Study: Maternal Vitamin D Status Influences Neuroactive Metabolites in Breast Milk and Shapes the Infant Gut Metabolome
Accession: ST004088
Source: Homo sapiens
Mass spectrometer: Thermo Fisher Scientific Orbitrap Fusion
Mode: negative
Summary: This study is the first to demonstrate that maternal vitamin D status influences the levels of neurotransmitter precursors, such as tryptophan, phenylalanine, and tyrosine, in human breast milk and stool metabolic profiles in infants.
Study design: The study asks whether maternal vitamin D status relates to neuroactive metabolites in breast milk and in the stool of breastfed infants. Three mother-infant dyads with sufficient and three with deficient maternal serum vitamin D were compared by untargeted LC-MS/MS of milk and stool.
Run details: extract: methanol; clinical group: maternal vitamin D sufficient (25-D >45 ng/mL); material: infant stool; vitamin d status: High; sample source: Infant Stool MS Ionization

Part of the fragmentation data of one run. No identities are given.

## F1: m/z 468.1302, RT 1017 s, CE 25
[150.939; 2 / 187.906; 1 / 202.050; 8 / 202.079; 100 / 202.101; 9 / 202.114; 4 / 202.889; 2 / 291.018; 3 / 309.028; 1 / 376.120; 7 / 378.136; 5 / 378.372; 1 / 394.131; 7 / 395.133; 1]

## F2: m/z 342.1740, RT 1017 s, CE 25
[201.071; 2 / 202.050; 9 / 202.079; 100 / 202.101; 9 / 202.114; 4 / 202.888; 4 / 211.153; 23 / 212.156; 3 / 221.155; 2 / 252.004; 7 / 255.143; 15 / 269.008; 2 / 295.994; 5 / 314.005; 2]

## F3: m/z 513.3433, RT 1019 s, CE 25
[201.071; 1 / 202.079; 100 / 202.101; 10 / 202.108; 5 / 202.887; 3 / 214.240; 1 / 467.340; 3 / 513.345; 8]

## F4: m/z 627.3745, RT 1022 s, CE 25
[201.071; 2 / 202.039; 2 / 202.043; 1 / 202.050; 7 / 202.079; 100 / 202.101; 11 / 202.108; 4 / 202.113; 4 / 202.887; 2 / 355.310; 1 / 627.374; 50]

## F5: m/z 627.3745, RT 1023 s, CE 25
[150.939; 2 / 201.071; 1 / 202.019; 2 / 202.038; 4 / 202.050; 8 / 202.079; 100 / 202.101; 9 / 202.107; 4 / 202.114; 4 / 202.879; 1 / 202.889; 4 / 297.321; 1]

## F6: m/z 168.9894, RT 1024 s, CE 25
[70.054; 2 / 76.964; 2 / 99.042; 2 / 158.930; 2 / 160.061; 2 / 161.975; 2 / 168.989; 100]

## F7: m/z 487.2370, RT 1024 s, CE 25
[96.960; 14 / 150.937; 2 / 168.993; 1 / 201.070; 1 / 201.974; 1 / 202.050; 8 / 202.079; 100 / 202.101; 9 / 202.107; 4 / 202.114; 3 / 202.886; 2 / 241.030; 1 / 264.168; 1 / 277.970; 1]

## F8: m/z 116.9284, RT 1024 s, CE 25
[71.050; 1 / 73.029; 20 / 74.024; 1 / 99.009; 2 / 99.925; 52 / 116.928; 100]

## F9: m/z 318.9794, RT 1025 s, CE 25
[118.992; 39 / 168.989; 100 / 169.993; 2 / 201.071; 1 / 202.079; 66 / 202.101; 7 / 202.107; 3 / 202.114; 3 / 202.888; 1 / 318.980; 65]

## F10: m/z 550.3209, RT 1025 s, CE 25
[120.012; 49 / 121.016; 1 / 150.936; 2 / 175.078; 1 / 194.818; 1 / 201.071; 2 / 202.044; 6 / 202.079; 100 / 202.101; 10 / 202.107; 5 / 202.126; 2 / 429.302; 6 / 430.306; 1 / 452.915; 1]

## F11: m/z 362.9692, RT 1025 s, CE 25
[88.106; 1 / 118.992; 17 / 168.989; 57 / 201.070; 1 / 202.079; 100 / 202.101; 11 / 202.107; 6 / 202.114; 2 / 202.119; 2 / 318.980; 78 / 319.002; 2 / 319.983; 3 / 341.959; 1]

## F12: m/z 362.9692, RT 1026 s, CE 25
[118.992; 12 / 150.939; 2 / 167.896; 1 / 168.989; 35 / 195.064; 1 / 201.071; 2 / 202.079; 100 / 202.101; 11 / 202.107; 4 / 202.114; 3 / 202.888; 2 / 274.998; 1 / 318.980; 34 / 319.983; 4]

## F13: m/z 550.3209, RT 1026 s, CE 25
[120.012; 23 / 121.016; 1 / 150.936; 1 / 201.071; 1 / 202.050; 6 / 202.079; 100 / 202.101; 9 / 202.107; 5 / 202.115; 3 / 202.888; 2 / 372.054; 1 / 429.299; 2 / 430.305; 2 / 550.322; 6]

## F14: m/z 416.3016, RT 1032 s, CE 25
[143.046; 1 / 202.045; 4 / 202.050; 7 / 202.079; 100 / 202.101; 9 / 202.107; 5 / 202.115; 2 / 202.887; 4 / 227.202; 14 / 246.071; 1 / 252.113; 1 / 268.732; 1 / 378.751; 1 / 402.914; 1]

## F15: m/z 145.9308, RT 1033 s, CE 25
[60.905; 37 / 74.911; 38 / 81.034; 41 / 83.050; 100 / 86.043; 37 / 98.020; 39 / 100.933; 92 / 101.061; 99 / 131.086; 46]

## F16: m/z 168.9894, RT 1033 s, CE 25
[60.963; 3 / 104.901; 3 / 142.946; 3 / 168.989; 100]

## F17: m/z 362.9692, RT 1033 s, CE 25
[118.992; 17 / 168.989; 56 / 184.962; 1 / 201.071; 2 / 202.044; 6 / 202.050; 5 / 202.079; 100 / 202.101; 8 / 202.108; 5 / 202.120; 2 / 263.941; 1 / 318.713; 1 / 318.980; 49 / 319.982; 3]

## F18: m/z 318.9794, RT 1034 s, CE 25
[118.992; 41 / 168.989; 100 / 169.993; 2 / 202.044; 3 / 202.050; 3 / 202.079; 72 / 202.101; 8 / 202.107; 4 / 202.114; 1 / 202.119; 2 / 202.889; 1 / 318.980; 87]

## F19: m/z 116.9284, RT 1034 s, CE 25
[59.013; 1 / 68.982; 1 / 71.050; 1 / 73.029; 17 / 77.969; 1 / 99.009; 2 / 99.925; 48 / 116.928; 100]

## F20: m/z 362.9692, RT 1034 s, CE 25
[118.992; 14 / 119.996; 1 / 150.939; 2 / 158.995; 1 / 168.989; 42 / 169.993; 2 / 172.978; 1 / 202.038; 3 / 202.079; 100 / 202.101; 11 / 202.107; 5 / 202.114; 3 / 318.980; 35 / 319.982; 3]

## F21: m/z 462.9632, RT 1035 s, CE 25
[150.935; 1 / 150.943; 1 / 168.990; 1 / 201.071; 1 / 202.050; 8 / 202.079; 100 / 202.101; 10 / 202.108; 4 / 202.113; 4 / 202.888; 4 / 218.987; 2 / 367.861; 1 / 385.913; 1 / 448.770; 1]

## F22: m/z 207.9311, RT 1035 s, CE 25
[68.976; 2 / 101.941; 3 / 145.931; 3 / 162.982; 2 / 179.112; 1 / 202.039; 3 / 202.043; 3 / 202.079; 100 / 202.101; 8 / 202.108; 6 / 202.888; 3]

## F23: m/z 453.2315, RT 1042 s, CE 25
[96.960; 5 / 201.072; 1 / 202.039; 2 / 202.043; 2 / 202.079; 100 / 202.101; 11 / 202.108; 5 / 202.113; 3 / 202.171; 1 / 202.888; 2 / 406.267; 2 / 407.281; 11 / 408.283; 1 / 453.232; 42]

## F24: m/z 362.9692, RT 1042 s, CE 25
[84.907; 1 / 118.992; 18 / 121.940; 1 / 168.989; 50 / 201.071; 1 / 202.043; 6 / 202.079; 100 / 202.096; 13 / 202.101; 9 / 202.108; 6 / 202.120; 2 / 202.888; 2 / 318.980; 58 / 319.983; 3]

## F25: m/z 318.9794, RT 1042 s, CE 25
[118.992; 37 / 168.989; 100 / 169.993; 1 / 202.079; 71 / 202.101; 8 / 202.108; 3 / 202.120; 2 / 202.888; 2 / 318.980; 80]

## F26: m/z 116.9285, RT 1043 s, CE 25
[52.027; 1 / 73.029; 20 / 99.009; 2 / 99.925; 53 / 108.847; 1 / 116.928; 100]

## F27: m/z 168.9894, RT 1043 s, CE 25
[51.013; 3 / 57.690; 3 / 58.371; 3 / 77.185; 3 / 82.487; 3 / 90.205; 3 / 98.382; 3 / 112.613; 3 / 134.502; 3 / 137.675; 3 / 139.854; 3 / 168.989; 100]

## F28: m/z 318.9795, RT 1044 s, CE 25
[59.983; 1 / 65.929; 1 / 80.967; 1 / 118.992; 40 / 168.989; 95 / 169.993; 5 / 202.079; 100 / 202.101; 11 / 202.107; 6 / 318.980; 58]

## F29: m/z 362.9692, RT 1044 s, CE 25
[84.991; 1 / 88.071; 1 / 97.982; 1 / 118.992; 14 / 168.989; 42 / 169.993; 2 / 202.043; 4 / 202.079; 100 / 202.101; 11 / 202.107; 6 / 202.120; 2 / 202.888; 3 / 318.980; 38 / 319.983; 3]

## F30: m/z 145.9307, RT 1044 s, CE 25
[65.079; 44 / 83.050; 100 / 100.933; 87 / 101.061; 81 / 128.884; 42]

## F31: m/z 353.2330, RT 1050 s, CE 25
[85.029; 4 / 92.098; 1 / 139.113; 1 / 146.938; 3 / 167.108; 11 / 174.879; 2 / 197.118; 2 / 201.071; 2 / 202.079; 100 / 202.101; 10 / 202.108; 5 / 202.888; 2 / 222.890; 1 / 353.233; 21]

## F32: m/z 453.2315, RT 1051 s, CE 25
[96.960; 14 / 109.908; 1 / 186.981; 1 / 201.071; 2 / 202.039; 3 / 202.043; 3 / 202.079; 100 / 202.101; 11 / 202.107; 5 / 202.887; 4 / 407.281; 3 / 453.233; 7]

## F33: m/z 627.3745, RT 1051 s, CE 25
[150.934; 1 / 150.942; 2 / 202.079; 100 / 202.101; 11 / 202.107; 4 / 202.114; 3 / 202.886; 4 / 234.010; 1 / 280.712; 1 / 314.758; 1 / 504.253; 1 / 544.681; 1 / 627.374; 78]

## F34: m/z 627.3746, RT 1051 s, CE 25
[84.074; 1 / 134.083; 1 / 152.112; 1 / 201.071; 2 / 202.050; 9 / 202.079; 100 / 202.101; 11 / 202.107; 3 / 202.114; 3 / 202.888; 3 / 234.966; 1 / 417.017; 1 / 541.603; 1 / 627.374; 29]

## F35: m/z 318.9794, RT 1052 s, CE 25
[118.992; 40 / 168.989; 100 / 169.993; 2 / 201.071; 1 / 202.079; 70 / 202.101; 6 / 202.114; 3 / 202.885; 1 / 318.980; 70]

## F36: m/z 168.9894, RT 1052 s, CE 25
[53.308; 2 / 61.423; 3 / 62.845; 2 / 66.788; 3 / 68.508; 2 / 70.255; 2 / 74.959; 3 / 109.519; 3 / 168.989; 100]

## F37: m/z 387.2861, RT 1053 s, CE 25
[102.056; 7 / 105.930; 1 / 138.142; 1 / 161.046; 2 / 187.115; 1 / 202.079; 100 / 202.101; 10 / 202.107; 4 / 202.114; 2 / 202.119; 2 / 202.889; 1 / 208.017; 1]

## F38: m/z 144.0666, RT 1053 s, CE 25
[62.449; 29 / 68.402; 35 / 82.365; 29 / 97.250; 32 / 119.406; 33 / 144.067; 100]

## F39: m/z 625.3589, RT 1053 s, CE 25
[193.036; 1 / 202.050; 8 / 202.079; 100 / 202.101; 11 / 202.114; 3 / 202.132; 1 / 202.889; 3 / 573.764; 1]

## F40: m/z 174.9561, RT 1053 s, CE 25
[70.094; 15 / 118.966; 44 / 146.961; 100 / 150.925; 17 / 150.933; 22 / 150.942; 27]

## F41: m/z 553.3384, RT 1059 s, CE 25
[119.924; 1 / 201.069; 1 / 202.079; 100 / 202.101; 11 / 202.107; 5 / 202.114; 2 / 239.756; 1 / 247.101; 1 / 507.203; 1 / 553.338; 42]

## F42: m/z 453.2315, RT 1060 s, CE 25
[96.960; 17 / 202.044; 5 / 202.050; 6 / 202.079; 91 / 202.101; 8 / 202.108; 4 / 202.120; 2 / 202.889; 2 / 407.236; 1 / 407.280; 95 / 408.284; 8 / 425.291; 6 / 427.337; 1 / 453.232; 100]

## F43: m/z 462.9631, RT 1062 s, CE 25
[110.047; 1 / 168.989; 2 / 201.072; 1 / 201.952; 1 / 202.044; 6 / 202.079; 100 / 202.101; 9 / 202.107; 5 / 202.119; 2 / 218.987; 3 / 245.013; 1 / 286.729; 1 / 447.767; 1]

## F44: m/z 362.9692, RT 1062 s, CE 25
[118.992; 19 / 143.867; 1 / 166.952; 1 / 168.989; 61 / 170.133; 1 / 202.079; 100 / 202.101; 11 / 202.108; 4 / 202.114; 3 / 202.886; 4 / 296.979; 1 / 318.958; 1 / 318.980; 47 / 319.983; 2]

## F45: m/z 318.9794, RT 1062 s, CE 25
[118.992; 37 / 150.935; 1 / 150.942; 1 / 168.989; 100 / 169.993; 2 / 201.071; 1 / 202.079; 68 / 202.096; 9 / 202.101; 8 / 202.107; 4 / 202.887; 3 / 318.980; 74]

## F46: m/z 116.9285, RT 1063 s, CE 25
[52.928; 1 / 73.029; 21 / 74.897; 1 / 90.903; 1 / 99.008; 1 / 99.925; 51 / 116.928; 100]

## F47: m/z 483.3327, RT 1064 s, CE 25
[79.024; 1 / 201.070; 1 / 202.079; 100 / 202.101; 8 / 202.108; 6 / 202.887; 2 / 306.757; 1]

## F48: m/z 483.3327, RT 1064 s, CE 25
[201.071; 2 / 202.038; 2 / 202.079; 100 / 202.101; 10 / 202.108; 4 / 202.113; 3 / 202.886; 2 / 483.334; 16]

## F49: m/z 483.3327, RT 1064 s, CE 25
[110.883; 1 / 150.919; 1 / 150.927; 1 / 150.935; 2 / 150.942; 1 / 201.070; 1 / 202.039; 3 / 202.043; 3 / 202.079; 100 / 202.101; 8 / 202.108; 5 / 202.113; 2 / 202.889; 3 / 381.703; 1]

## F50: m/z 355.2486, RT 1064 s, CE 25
[79.994; 1 / 147.939; 1 / 160.024; 1 / 169.123; 3 / 201.071; 2 / 201.960; 1 / 202.050; 7 / 202.079; 100 / 202.101; 10 / 202.107; 4 / 202.114; 3 / 202.887; 2 / 355.249; 9]

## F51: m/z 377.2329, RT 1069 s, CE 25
[109.997; 1 / 193.123; 2 / 202.039; 4 / 202.042; 3 / 202.050; 7 / 202.079; 100 / 202.101; 11 / 202.108; 4 / 202.113; 4 / 202.889; 1 / 223.082; 1 / 274.165; 1 / 284.241; 1 / 377.234; 8]

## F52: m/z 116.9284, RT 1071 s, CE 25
[73.029; 19 / 99.008; 2 / 99.925; 48 / 116.928; 100]

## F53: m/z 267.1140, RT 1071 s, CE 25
[68.961; 1 / 91.886; 1 / 92.090; 2 / 134.866; 1 / 150.933; 2 / 150.939; 3 / 202.079; 100 / 202.101; 9 / 202.107; 6 / 202.887; 4 / 230.233; 2 / 251.968; 1 / 252.091; 14 / 267.114; 17]

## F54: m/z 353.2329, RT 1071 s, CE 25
[85.029; 3 / 102.948; 2 / 127.076; 5 / 143.897; 1 / 146.938; 2 / 155.071; 3 / 195.103; 2 / 201.072; 1 / 202.079; 100 / 202.101; 10 / 202.107; 4 / 202.889; 3 / 309.914; 1 / 353.233; 19]

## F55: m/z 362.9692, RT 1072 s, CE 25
[118.992; 17 / 168.989; 58 / 202.044; 6 / 202.050; 3 / 202.079; 100 / 202.101; 12 / 202.107; 6 / 202.120; 2 / 202.888; 5 / 318.980; 53 / 319.983; 2 / 338.060; 1]

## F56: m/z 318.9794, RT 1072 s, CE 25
[118.992; 38 / 168.989; 100 / 201.071; 1 / 202.079; 70 / 202.101; 8 / 202.107; 4 / 202.114; 2 / 202.888; 4 / 318.980; 78]

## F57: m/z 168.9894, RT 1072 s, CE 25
[58.691; 3 / 61.970; 3 / 73.517; 3 / 76.590; 3 / 85.584; 3 / 96.176; 3 / 96.282; 3 / 103.782; 3 / 108.107; 3 / 117.572; 2 / 128.210; 3 / 135.710; 3 / 168.989; 100]

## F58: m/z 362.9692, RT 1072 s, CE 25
[118.992; 13 / 150.938; 2 / 168.895; 1 / 168.989; 42 / 169.993; 2 / 201.071; 2 / 202.079; 100 / 202.096; 13 / 202.101; 10 / 202.108; 6 / 254.906; 2 / 318.980; 34 / 319.983; 2]

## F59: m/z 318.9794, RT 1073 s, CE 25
[118.992; 34 / 119.996; 2 / 157.004; 1 / 168.989; 93 / 169.992; 4 / 187.941; 1 / 201.071; 1 / 202.079; 100 / 202.096; 13 / 202.101; 9 / 202.107; 6 / 202.890; 1 / 318.980; 67]

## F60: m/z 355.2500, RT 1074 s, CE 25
[68.954; 1 / 131.953; 1 / 139.828; 1 / 145.117; 1 / 150.939; 2 / 152.096; 1 / 197.118; 2 / 202.050; 7 / 202.079; 100 / 202.101; 9 / 202.107; 5 / 202.114; 3 / 202.890; 3 / 355.249; 12]

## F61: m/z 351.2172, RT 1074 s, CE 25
[116.097; 1 / 202.050; 8 / 202.079; 100 / 202.101; 8 / 202.107; 4 / 202.113; 3 / 202.887; 2 / 269.235; 1 / 351.218; 4]

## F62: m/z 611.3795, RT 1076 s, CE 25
[202.018; 2 / 202.079; 100 / 202.101; 11 / 202.107; 5 / 202.113; 3 / 202.201; 1 / 202.888; 2 / 222.191; 1 / 352.867; 1 / 611.379; 76]

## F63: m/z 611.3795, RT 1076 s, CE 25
[150.935; 2 / 155.095; 1 / 201.071; 2 / 202.050; 6 / 202.079; 100 / 202.101; 10 / 202.108; 4 / 202.113; 2 / 202.187; 1 / 202.889; 2 / 247.053; 1 / 349.820; 1 / 562.292; 1 / 611.380; 44]

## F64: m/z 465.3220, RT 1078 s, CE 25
[73.029; 10 / 202.079; 100 / 202.101; 12 / 202.107; 6 / 202.114; 4 / 202.126; 2 / 202.146; 1 / 391.287; 3 / 419.486; 1 / 465.323; 35]

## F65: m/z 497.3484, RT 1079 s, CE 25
[89.024; 3 / 106.892; 1 / 202.044; 5 / 202.050; 7 / 202.079; 100 / 202.101; 10 / 202.107; 4 / 202.888; 2 / 497.350; 23]

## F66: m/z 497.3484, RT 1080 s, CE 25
[89.024; 1 / 150.934; 1 / 150.940; 2 / 169.960; 1 / 201.071; 1 / 202.079; 100 / 202.101; 9 / 202.108; 5 / 202.886; 3 / 274.315; 1 / 497.350; 6]

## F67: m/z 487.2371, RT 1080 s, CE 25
[150.935; 1 / 150.943; 2 / 150.967; 1 / 180.073; 1 / 201.071; 2 / 202.043; 4 / 202.079; 100 / 202.101; 10 / 202.108; 5 / 248.097; 1 / 394.479; 1 / 487.238; 16]

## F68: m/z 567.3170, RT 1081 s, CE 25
[113.024; 1 / 201.071; 1 / 202.000; 2 / 202.043; 3 / 202.079; 78 / 202.101; 7 / 202.108; 4 / 202.113; 1 / 202.888; 1 / 215.768; 1 / 505.317; 1 / 567.317; 100]

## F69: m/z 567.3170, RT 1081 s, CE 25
[113.024; 1 / 150.940; 1 / 201.071; 2 / 202.043; 6 / 202.050; 8 / 202.079; 100 / 202.101; 10 / 202.108; 4 / 202.889; 2 / 391.287; 1 / 463.253; 1 / 505.314; 1 / 567.317; 46]

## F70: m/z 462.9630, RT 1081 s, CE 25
[134.046; 1 / 168.990; 1 / 201.071; 1 / 202.043; 6 / 202.079; 100 / 202.101; 10 / 202.108; 5 / 213.211; 1 / 218.985; 2 / 268.981; 1 / 331.994; 1 / 418.974; 4]

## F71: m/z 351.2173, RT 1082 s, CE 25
[131.044; 1 / 141.056; 1 / 147.978; 1 / 158.972; 1 / 165.128; 1 / 169.087; 1 / 201.070; 3 / 202.050; 8 / 202.079; 100 / 202.101; 10 / 202.107; 4 / 202.114; 3 / 351.219; 3]

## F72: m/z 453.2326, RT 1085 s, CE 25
[96.960; 2 / 202.079; 7 / 407.280; 100 / 408.283; 8 / 453.231; 10]

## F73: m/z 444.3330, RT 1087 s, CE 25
[175.227; 1 / 202.050; 8 / 202.079; 100 / 202.101; 10 / 202.114; 3 / 255.233; 14 / 256.236; 2 / 343.108; 1 / 347.892; 1 / 407.281; 1]

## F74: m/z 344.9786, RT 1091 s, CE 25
[197.770; 1 / 199.106; 1 / 201.070; 2 / 202.050; 6 / 202.079; 100 / 202.101; 9 / 202.107; 4 / 202.888; 3 / 225.874; 1 / 280.984; 3]

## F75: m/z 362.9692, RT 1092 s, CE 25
[96.891; 1 / 118.992; 19 / 168.989; 56 / 169.993; 1 / 202.079; 100 / 202.101; 11 / 202.108; 6 / 202.113; 2 / 318.957; 2 / 318.980; 53 / 319.001; 2 / 319.984; 3 / 333.995; 1 / 362.970; 1]

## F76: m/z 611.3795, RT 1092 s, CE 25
[118.003; 1 / 150.933; 1 / 150.939; 2 / 202.043; 5 / 202.079; 100 / 202.101; 12 / 202.108; 6 / 202.889; 3 / 214.949; 1 / 262.158; 1 / 406.264; 1 / 611.379; 79]

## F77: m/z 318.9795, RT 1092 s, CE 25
[118.992; 41 / 168.989; 100 / 169.993; 2 / 201.071; 1 / 202.079; 58 / 202.101; 6 / 202.108; 3 / 318.980; 91]

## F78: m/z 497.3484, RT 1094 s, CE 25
[106.091; 1 / 202.032; 3 / 202.050; 8 / 202.079; 100 / 202.101; 10 / 202.114; 3 / 202.202; 1 / 202.888; 2 / 223.252; 1 / 232.071; 1 / 333.037; 1 / 357.203; 1 / 472.728; 1]

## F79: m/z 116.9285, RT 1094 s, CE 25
[54.068; 1 / 59.013; 1 / 71.050; 1 / 73.029; 20 / 99.008; 2 / 99.925; 51 / 116.928; 100]

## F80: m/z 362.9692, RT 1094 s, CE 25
[118.992; 14 / 150.932; 1 / 150.941; 2 / 168.989; 39 / 169.993; 2 / 202.044; 6 / 202.050; 6 / 202.079; 100 / 202.101; 10 / 202.107; 5 / 202.119; 2 / 202.888; 1 / 318.980; 34 / 319.981; 3]

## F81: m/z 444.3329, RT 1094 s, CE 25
[80.023; 1 / 177.790; 1 / 202.044; 4 / 202.079; 100 / 202.101; 10 / 202.107; 4 / 202.888; 1 / 255.233; 31 / 256.236; 2 / 264.108; 1 / 289.010; 1]

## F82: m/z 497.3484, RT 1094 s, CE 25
[93.115; 1 / 150.938; 2 / 201.071; 1 / 202.044; 5 / 202.079; 100 / 202.101; 11 / 202.107; 4 / 202.119; 2 / 202.201; 1 / 202.888; 1 / 234.767; 1 / 294.978; 1 / 467.129; 1 / 497.349; 9]

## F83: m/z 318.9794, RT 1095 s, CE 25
[85.053; 1 / 102.034; 1 / 118.992; 38 / 119.996; 2 / 168.989; 97 / 169.993; 6 / 187.087; 1 / 202.045; 4 / 202.079; 100 / 202.101; 12 / 202.107; 5 / 202.114; 2 / 202.888; 2 / 318.980; 74]

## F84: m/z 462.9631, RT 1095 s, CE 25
[168.989; 2 / 202.051; 7 / 202.079; 100 / 202.101; 11 / 202.107; 5 / 202.888; 2 / 286.787; 1]

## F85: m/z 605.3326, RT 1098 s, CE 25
[113.024; 1 / 193.036; 1 / 201.072; 2 / 202.044; 6 / 202.050; 7 / 202.079; 100 / 202.101; 11 / 202.107; 4 / 202.120; 2 / 202.887; 2 / 605.335; 19]

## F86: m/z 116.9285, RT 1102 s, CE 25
[71.050; 2 / 73.029; 20 / 99.009; 2 / 99.925; 56 / 116.928; 100]

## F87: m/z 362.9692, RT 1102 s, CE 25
[118.992; 19 / 168.989; 59 / 169.993; 2 / 201.071; 2 / 201.956; 2 / 202.044; 5 / 202.051; 7 / 202.079; 100 / 202.101; 11 / 202.119; 2 / 202.888; 2 / 287.988; 1 / 318.980; 47 / 319.982; 3]

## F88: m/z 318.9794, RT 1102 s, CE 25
[118.992; 44 / 168.989; 100 / 169.993; 2 / 202.050; 4 / 202.079; 71 / 202.101; 9 / 202.115; 3 / 202.889; 1 / 318.980; 77]

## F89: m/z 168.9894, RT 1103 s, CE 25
[53.474; 2 / 56.713; 2 / 72.667; 2 / 74.648; 2 / 95.187; 2 / 102.479; 2 / 115.556; 2 / 118.534; 2 / 138.132; 2 / 150.936; 4 / 161.689; 2 / 168.989; 100]

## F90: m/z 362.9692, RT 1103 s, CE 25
[118.992; 13 / 119.983; 1 / 150.935; 1 / 150.941; 1 / 150.951; 1 / 168.989; 35 / 169.993; 2 / 202.079; 100 / 202.101; 11 / 202.108; 6 / 202.887; 3 / 318.980; 35 / 319.001; 1 / 319.984; 4]

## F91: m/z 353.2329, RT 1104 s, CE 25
[63.974; 1 / 81.027; 1 / 91.862; 1 / 102.949; 2 / 115.040; 5 / 146.939; 1 / 174.879; 1 / 187.858; 1 / 202.043; 6 / 202.079; 100 / 202.101; 10 / 202.107; 4 / 202.888; 1 / 353.233; 11]
